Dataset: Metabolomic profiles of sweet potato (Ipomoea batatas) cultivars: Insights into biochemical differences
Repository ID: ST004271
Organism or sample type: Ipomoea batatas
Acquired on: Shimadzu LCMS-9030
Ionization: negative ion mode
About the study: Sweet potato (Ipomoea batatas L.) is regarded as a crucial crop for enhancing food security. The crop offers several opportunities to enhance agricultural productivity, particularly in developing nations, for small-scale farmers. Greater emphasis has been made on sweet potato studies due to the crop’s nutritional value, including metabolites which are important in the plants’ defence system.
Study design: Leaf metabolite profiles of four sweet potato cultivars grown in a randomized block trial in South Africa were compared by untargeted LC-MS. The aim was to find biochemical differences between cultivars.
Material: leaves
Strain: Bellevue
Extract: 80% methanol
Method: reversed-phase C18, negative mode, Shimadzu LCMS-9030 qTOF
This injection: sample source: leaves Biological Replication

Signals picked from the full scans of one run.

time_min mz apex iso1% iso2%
8.56 412.1932 1.7e3 - -
8.56 423.4511 1.1e3 - -
8.56 321.2109 9.5e2 - -
8.57 423.6938 1.5e3 - -
8.57 130.9438 1.3e3 - -
8.57 470.1988 1.0e3 - -
8.57 423.7212 9.0e2 - -
8.58 384.1934 2.4e3 - -
8.58 431.1957 1.7e3 - -
8.58 695.2028 9.5e2 - -
8.58 627.2155 1.7e3 - -
8.58 650.4599 1.7e3 - -
8.58 402.1643 1.7e3 - -
8.58 651.4594 1.4e3 - -
8.58 423.5634 9.1e2 - -
8.59 424.2012 1.6e3 - -
8.59 423.9160 1.3e3 - -
8.59 423.5001 1.6e3 - -
8.59 248.9609 8.7e2 - -
8.60 423.9590 1.0e3 - -
8.60 423.7989 8.6e2 - -
8.60 423.6074 1.4e3 - -
8.60 508.2295 8.7e2 - -
8.61 424.4047 1.5e3 - -
8.61 424.1291 8.3e2 - -
8.61 457.3328 9.5e2 - -
8.62 423.4768 1.7e3 - -
8.62 423.6176 1.5e3 82 -
8.62 424.7245 1.2e3 - -
8.62 311.1687 8.3e2 - -
8.62 423.8216 1.0e3 - -
8.62 449.3802 1.0e3 - -
8.63 424.0283 1.2e3 102 -
8.64 423.8972 1.6e3 74 -
8.65 423.7449 1.1e3 - -
8.65 896.5160 8.5e2 - -
8.66 449.8478 1.1e3 - -
8.66 423.8024 8.4e2 - -
8.67 671.4666 1.1e3 67 -
8.67 423.7579 9.0e2 108 -
8.67 669.4538 1.2e3 - -
8.67 449.4957 1.0e3 - -
8.67 281.2489 1.4e3 - -
8.68 895.5114 1.8e3 - -
8.68 449.7855 1.3e3 - -
8.68 547.2455 1.2e3 - -
8.68 921.5248 1.0e3 - -
8.68 550.1964 9.9e2 - -
8.69 423.3488 8.4e2 - -
8.69 509.2255 8.2e2 - -
8.69 281.1845 3.3e3 - -
8.69 653.2312 8.3e2 - -
8.69 549.1945 2.7e3 - -
8.70 452.2766 1.2e3 - -
8.70 585.2435 1.9e3 41 -
8.70 507.2259 1.6e3 - -
8.70 424.3656 1.2e3 - -
8.70 450.7600 1.0e3 - -
8.70 569.2271 9.9e2 - -
8.70 449.9029 9.0e2 - -
8.72 449.8282 1.4e3 - -
8.72 962.3975 2.1e3 - -
8.72 423.6886 9.3e2 - -
8.73 998.3740 1.3e3 - -
8.73 255.1701 1.4e3 - -
8.73 450.3848 1.3e3 - -
8.73 450.0230 9.1e2 - -
8.73 423.3762 2.7e3 44 -
8.73 449.5790 1.0e3 - -
8.73 764.5284 8.8e2 - -
8.74 964.3952 2.4e3 - -
8.74 960.3992 1.2e3 - -
8.74 450.4192 1.1e3 - -
8.74 968.3913 1.1e3 - -
8.74 996.3759 8.4e2 - -
8.75 966.3933 2.2e3 25 -
8.75 449.7319 1.3e3 36 -
8.75 449.5024 1.2e3 - -
8.77 395.2266 9.3e2 - -
8.77 449.9013 8.8e2 - -
8.77 766.5265 8.2e2 - -
8.77 450.4028 1.6e3 - -
8.77 423.3620 1.1e3 - -
8.78 424.3680 1.1e3 - -
8.78 515.3544 1.3e3 - -
8.78 450.4164 8.4e2 - -
8.79 435.2526 9.8e2 - -
8.80 449.3961 2.9e3 - -
8.81 793.5164 9.3e2 - -
8.83 815.6637 1.3e3 - -
8.85 822.5481 2.9e3 - -
8.86 823.5514 9.9e2 - -
8.86 450.3940 1.0e3 - -
8.87 811.5159 1.8e3 - -
8.89 813.5135 1.1e3 - -
8.90 480.3109 1.6e3 - -
8.90 740.5244 8.5e2 - -
8.90 812.5199 1.0e3 - -
8.90 767.5329 8.1e2 - -
8.90 450.3871 1.0e3 - -
8.91 341.3062 8.3e2 - -
8.94 449.3804 1.2e3 - -
8.97 815.6821 8.8e2 - -
8.98 815.6572 9.9e2 - -
9.02 467.2942 1.0e3 - -
9.02 532.2460 8.9e2 - -
9.02 531.2430 1.5e3 - -
9.05 818.5077 1.7e3 - -
9.06 661.4829 2.5e3 - -
9.07 883.4885 1.6e3 - -
9.08 449.4117 1.0e3 - -
9.08 437.2681 9.7e2 - -
9.08 709.3383 8.8e2 - -
9.10 515.2790 2.4e3 - -
9.10 461.3283 1.1e3 - -
9.12 537.3878 8.2e2 - -
9.12 516.2821 9.0e2 - -
9.13 476.2872 3.2e3 - -
9.13 815.6965 1.0e3 - -
9.13 884.4907 9.5e2 - -
9.14 815.6586 1.1e3 - -
9.16 543.2720 9.5e2 - -
9.18 695.4667 1.3e3 - -
9.18 691.4359 1.3e3 - -
9.18 506.3267 9.8e2 - -
9.18 536.3893 1.8e3 - -
9.19 815.6597 1.1e3 - -
9.21 662.4864 1.1e3 - -
9.23 659.2617 8.2e2 - -
9.23 635.2524 1.2e3 52 -
9.25 765.5177 1.5e3 - -
9.27 766.5235 1.3e3 - -
9.29 736.4943 3.4e3 - -
9.29 687.4944 8.2e2 - -
9.30 737.4974 1.7e3 - -
9.31 611.3938 8.9e2 - -
9.31 610.3982 1.1e3 - -
9.34 711.4964 2.4e3 - -
9.34 731.4525 2.0e3 - -
9.34 609.3944 2.1e3 - -
9.37 388.2944 1.4e3 - -
9.37 732.4559 9.1e2 - -
9.39 951.5841 1.8e3 60 -
9.40 963.6200 1.5e3 - -
9.40 915.6061 1.5e3 63 -
9.41 953.5845 1.0e3 - -
9.43 423.3101 8.2e2 - -
9.43 708.4709 2.4e3 - -
9.48 712.5008 1.2e3 - -
9.48 132.9231 8.2e2 - -
9.49 746.4997 1.4e3 - -
9.49 757.5314 1.3e3 - -
9.51 842.4740 1.2e3 68 -
9.51 756.5288 2.6e3 - -
9.51 710.5237 1.1e3 - -
9.53 537.3873 8.2e2 - -
9.55 979.5660 1.6e3 55 -
9.56 413.3067 2.9e3 40 -
9.56 597.3940 1.9e3 - -
9.57 609.3943 8.7e2 - -
9.57 608.4266 2.3e3 - -
9.58 598.3973 8.3e2 - -
9.59 619.4233 1.9e3 - -
9.59 599.3933 9.1e2 - -
9.61 620.4265 9.9e2 - -
9.83 633.4392 1.2e3 - -
9.84 458.3757 1.3e3 - -
9.93 671.4668 8.2e2 - -
9.94 833.6210 1.4e3 - -
9.95 740.5297 8.8e2 - -
9.95 786.6121 1.7e3 59 -
9.95 311.1689 8.4e2 - -
9.96 832.6178 2.3e3 - -
9.96 439.3220 1.5e3 - -
9.97 797.5441 3.3e3 - -
9.97 787.5121 1.3e3 - -
9.97 824.5890 1.0e3 - -
9.98 798.5478 1.6e3 - -
9.99 525.3573 8.3e2 - -
10.00 919.5670 1.2e3 - -
10.01 623.4448 1.8e3 - -
10.01 822.5887 2.0e3 53 -
10.01 549.4022 1.5e3 - -
10.03 918.5637 1.7e3 - -
10.06 661.4105 1.5e3 - -
10.07 661.2777 1.4e3 - -
10.08 631.3991 1.4e3 - -
10.10 981.7608 2.3e3 - -
10.11 981.9390 8.4e2 - -
10.12 657.3501 8.8e2 - -
10.12 982.8281 1.0e3 - -
10.12 704.3603 9.8e2 - -
10.13 971.7318 1.3e3 - -
10.13 675.3601 1.1e3 - -
10.13 741.4371 8.5e2 - -
10.13 999.5758 1.5e3 - -
10.14 451.2837 2.7e3 - -
10.14 982.9726 1.1e3 - -
10.14 721.3665 1.2e3 - -
10.14 998.5717 2.5e3 - -
10.14 982.7595 2.5e3 - -
10.15 982.9275 1.1e3 80 -
10.16 982.8005 2.1e3 - -
10.16 983.7554 1.8e3 - -
10.16 937.5829 3.3e3 - -
10.16 982.7365 1.2e3 - -
10.17 985.5954 1.4e3 - -
10.17 981.7977 2.7e3 - -
10.17 983.8169 1.0e3 - -
10.18 703.3559 2.4e3 - -
10.18 478.3029 2.0e3 - -
10.19 586.3316 2.8e3 56 -
10.19 452.2870 9.0e2 - -
10.21 623.3052 9.3e2 - -
10.22 983.7587 1.1e3 - -
10.22 621.3073 1.1e3 - -
10.24 982.7355 2.0e3 - -
10.24 459.3487 1.7e3 32 -
10.26 982.7800 1.4e3 - -
10.28 446.3769 8.8e2 - -
10.29 981.7318 8.1e2 - -
10.31 748.6647 1.1e3 - -
10.32 842.4986 1.7e3 - -
10.33 776.5378 1.4e3 - -
10.33 808.5365 3.0e3 51 -
10.33 761.5542 1.5e3 - -
10.33 843.5054 1.1e3 - -
10.33 827.5349 2.2e3 33 -
10.33 812.4639 2.1e3 - -
10.33 759.7129 1.9e3 - -
10.33 847.4973 1.3e3 - -
10.34 759.7335 8.7e2 - -
10.34 830.4746 2.0e3 - -
10.35 775.5343 2.8e3 - -
10.35 810.5139 2.4e3 - -
10.36 802.5683 9.4e2 - -
10.39 759.7319 1.1e3 - -
10.40 758.6894 1.5e3 - -
10.41 248.9606 8.4e2 - -
10.42 748.6804 1.7e3 - -
10.42 813.4716 1.4e3 - -
10.43 712.6864 8.3e2 - -
10.46 957.5818 1.3e3 72 -
10.50 415.3220 1.3e3 - -
10.52 817.5120 1.8e3 54 -
10.53 809.5049 1.3e3 - -
10.53 751.4541 1.0e3 - -
10.58 821.5346 1.8e3 - -
10.58 811.5018 1.2e3 - -
10.59 809.4997 2.7e3 - -
10.66 311.2019 1.4e3 - -
10.73 789.5170 1.4e3 64 -
10.74 662.4863 8.8e2 - -
10.76 434.3491 8.7e2 - -
10.77 751.4547 9.7e2 - -
10.77 823.5596 1.2e3 59 -
10.78 503.3153 9.4e2 - -
10.78 989.6347 8.4e2 - -
10.79 441.3381 1.9e3 - -
10.80 423.2519 8.5e2 - -
10.80 988.6320 2.4e3 - -
10.81 433.3458 2.3e3 - -
10.81 637.4099 1.7e3 - -
10.81 415.3226 1.3e3 - -
10.81 977.5999 1.1e3 - -
10.83 607.3987 1.7e3 - -
10.83 840.5039 3.0e3 85 -
10.87 112.9852 1.2e3 - -
10.87 687.4910 1.2e3 - -
10.88 834.5231 2.5e3 - -
10.91 784.5601 1.1e3 - -
10.94 383.3535 2.5e3 - -
10.95 835.5270 1.0e3 - -
10.96 735.4821 8.2e2 - -
10.97 811.4997 9.8e2 - -
11.00 809.5002 2.1e3 - -
11.01 975.5691 1.3e3 - -
11.01 810.5040 1.1e3 - -
11.02 734.4780 1.4e3 - -
11.02 767.5323 1.1e3 51 -
11.02 938.5952 9.9e2 - -
11.03 973.5683 2.8e3 57 -
11.04 937.5920 1.8e3 - -
11.04 828.4952 1.4e3 74 -
11.04 733.5240 1.1e3 - -
11.05 975.5691 1.3e3 - -
11.06 732.5200 2.1e3 - -
11.06 734.5190 8.7e2 - -
11.07 760.5570 1.0e3 - -
11.19 144.9232 8.6e2 - -
11.28 134.8944 1.2e3 - -
11.41 174.9559 1.8e3 - -
11.43 515.1207 1.2e3 - -
11.47 172.8306 1.2e3 - -
11.48 168.8361 8.9e2 - -
11.49 170.8330 1.2e3 - -
11.57 160.8418 1.4e3 - -
11.58 162.8388 1.2e3 - -
11.63 320.8863 1.4e3 - -
11.64 338.8727 1.3e3 - -
11.65 310.8610 8.4e2 - -
11.66 221.9469 1.1e3 - -
11.69 170.8708 1.0e3 - -
11.70 134.8650 1.3e3 - -
11.70 310.8628 9.7e2 - -
11.72 470.8263 1.2e3 - -
11.72 264.8744 1.5e3 - -
11.72 338.8735 1.4e3 - -
11.73 322.8799 2.2e3 - -
11.73 472.8342 1.1e3 - -
11.73 406.8606 8.5e2 - -
11.74 338.8686 1.8e3 - -
11.74 326.8305 2.3e3 - -
11.74 424.8188 9.0e2 - -
11.76 258.9159 1.3e3 - -
11.77 492.7716 1.3e3 - -
11.77 478.7912 8.4e2 - -
11.77 312.8523 1.2e3 - -
11.78 328.8298 1.3e3 - -
11.78 376.8513 9.8e2 - -
11.78 395.7821 9.3e2 - -
11.78 554.7203 1.9e3 - -
11.78 408.7903 8.5e2 - -
11.79 262.8583 2.4e3 - -
11.79 310.8638 1.1e3 - -
11.79 498.7844 1.1e3 - -
11.79 342.8204 1.7e3 - -
11.79 414.7551 1.1e3 - -
11.79 316.8013 8.9e2 - -
11.79 352.8541 8.5e2 - -
11.79 521.7743 8.3e2 - -
11.80 476.7769 1.3e3 - -
11.80 196.8869 1.8e3 - -
11.80 306.8682 9.9e2 - -
11.80 337.8611 8.5e2 - -
11.81 340.8359 2.3e3 - -
11.81 300.8327 1.1e3 - -
11.81 410.8045 2.2e3 - -
11.81 132.8676 1.0e3 - -
11.82 335.8627 8.6e2 - -
11.83 456.7561 1.1e3 - -
11.84 298.8351 2.6e3 - -
11.84 307.8571 2.0e3 - -
11.84 502.7623 8.9e2 - -
11.84 453.7873 8.7e2 - -
11.84 386.8419 2.3e3 - -
11.84 102.9483 1.4e3 - -
11.85 180.8994 2.1e3 - -
11.85 263.8647 8.1e2 - -
11.85 309.8649 1.1e3 - -
11.85 136.9094 1.0e3 - -
11.85 424.7843 2.2e3 - -
11.86 252.8295 1.1e3 - -
11.87 334.8641 1.1e3 - -
11.88 396.7890 1.5e3 - -
11.95 338.8646 1.1e3 - -
11.96 196.8889 1.4e3 - -
12.01 342.8230 1.0e3 - -
12.03 196.8898 1.5e3 - -
12.07 196.8893 1.4e3 - -
12.11 196.8882 9.8e2 - -
12.20 145.9304 8.8e2 - -
12.25 174.9559 8.5e2 - -
